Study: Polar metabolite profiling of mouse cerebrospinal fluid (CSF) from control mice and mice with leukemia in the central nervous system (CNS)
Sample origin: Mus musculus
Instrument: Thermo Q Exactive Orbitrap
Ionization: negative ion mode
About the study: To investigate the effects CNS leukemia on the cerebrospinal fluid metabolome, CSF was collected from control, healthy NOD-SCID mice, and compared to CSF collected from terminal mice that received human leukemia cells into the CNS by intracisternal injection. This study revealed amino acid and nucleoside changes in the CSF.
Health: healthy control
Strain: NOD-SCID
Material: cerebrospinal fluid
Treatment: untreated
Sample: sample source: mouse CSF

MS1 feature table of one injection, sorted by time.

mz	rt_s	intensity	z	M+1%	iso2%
443.014	622	2.1e6	1	16	-
511.075	622	5.2e5	-	-	-
231.051	622	2.9e6	-	-	-
425.004	622	2.5e6	-	-	-
441.051	622	1.1e6	-	-	-
599.020	622	8.9e5	-	-	-
152.981	622	7.9e5	-	-	-
96.977	622	4.8e5	-	-	-
461.024	622	4.7e5	-	-	-
335.062	624	4.0e6	1	12	-
617.033	624	1.1e6	1	26	-
387.058	624	1.1e6	-	-	-
147.023	624	1.1e6	-	-	-
520.991	624	1.0e6	1	31	-
502.981	624	1.0e6	-	-	-
208.046	624	8.8e5	-	-	-
86.033	624	6.4e5	-	-	-
436.054	624	6.1e5	-	-	-
128.980	624	5.4e5	-	-	-
146.982	624	4.7e5	-	-	-
237.062	624	4.5e5	-	-	-
299.041	624	4.4e5	-	-	-
417.068	624	4.1e5	-	-	-
601.071	624	4.1e5	-	-	-
350.073	624	4.0e5	-	-	-
125.007	624	4.0e5	-	-	-
88.012	625	1.6e6	-	-	-
129.024	625	1.6e6	-	-	-
421.074	625	1.3e6	-	-	-
315.036	625	5.7e5	-	-	-
635.044	625	4.9e5	1	25	-
190.949	625	4.5e5	-	-	-
209.041	625	4.4e5	-	-	-
89.013	625	4.2e5	-	-	-
130.999	627	2.2e6	-	-	-
131.024	627	2.1e6	-	-	-
615.017	627	1.2e6	1	22	-
518.975	627	9.2e5	-	-	-
346.079	627	6.6e5	-	-	-
189.041	627	6.2e5	-	-	-
102.002	627	5.5e5	-	-	-
232.015	627	5.2e5	-	-	-
439.035	627	4.3e5	-	-	-
177.031	627	4.0e5	-	-	-
279.036	627	3.8e5	-	-	-
459.009	628	4.8e5	-	-	-
147.024	628	1.3e6	-	-	-
163.018	628	1.3e6	-	-	-
128.007	628	9.6e5	-	-	-
129.058	628	5.6e5	-	-	-
116.035	630	4.5e6	-	-	-
73.030	630	3.4e6	-	-	-
440.999	630	3.3e6	1	16	-
183.007	630	2.9e6	-	-	-
422.989	630	1.8e6	1	14	-
631.012	630	1.7e6	1	28	-
246.975	630	1.3e6	-	-	-
633.028	630	1.0e6	1	33	-
154.051	630	8.7e5	-	-	-
536.986	630	5.0e5	-	-	-
275.125	630	4.9e5	-	-	-
212.057	630	4.5e5	-	-	-
84.045	630	4.0e5	-	-	-
243.015	630	4.0e5	-	-	-
416.041	632	3.7e6	1	20	-
437.019	632	2.2e6	1	17	-
316.068	632	1.9e6	1	20	-
228.997	632	1.4e6	-	-	-
456.993	632	1.4e6	1	15	-
400.046	632	1.3e6	-	-	-
185.004	632	1.1e6	-	-	-
421.024	632	1.0e6	-	-	-
114.020	632	8.8e5	-	-	-
260.041	632	6.4e5	-	-	-
437.006	632	5.6e5	-	-	-
649.022	632	5.1e5	-	-	-
164.996	632	4.9e5	-	-	-
181.062	632	4.8e5	-	-	-
194.046	632	4.7e5	-	-	-
211.025	632	4.0e5	-	-	-
147.078	632	3.8e5	-	-	-
118.999	633	2.7e6	-	-	-
189.021	633	1.3e6	-	-	-
191.029	633	9.0e5	-	-	-
182.046	633	8.8e5	-	-	-
129.058	633	4.9e5	-	-	-
647.006	633	4.8e5	1	20	-
164.035	633	4.5e5	-	-	-
137.035	633	4.5e5	-	-	-
453.994	634	2.8e6	1	16	-
341.073	634	1.7e6	1	17	-
325.078	635	3.0e6	-	-	-
438.983	635	2.6e6	-	-	-
378.037	635	1.4e6	-	-	-
233.011	635	1.4e6	-	-	-
163.032	635	1.1e6	-	-	-
247.967	635	1.0e6	1	28	-
129.023	635	9.3e5	-	-	-
247.031	635	7.8e5	-	-	-
369.047	635	7.0e5	-	-	-
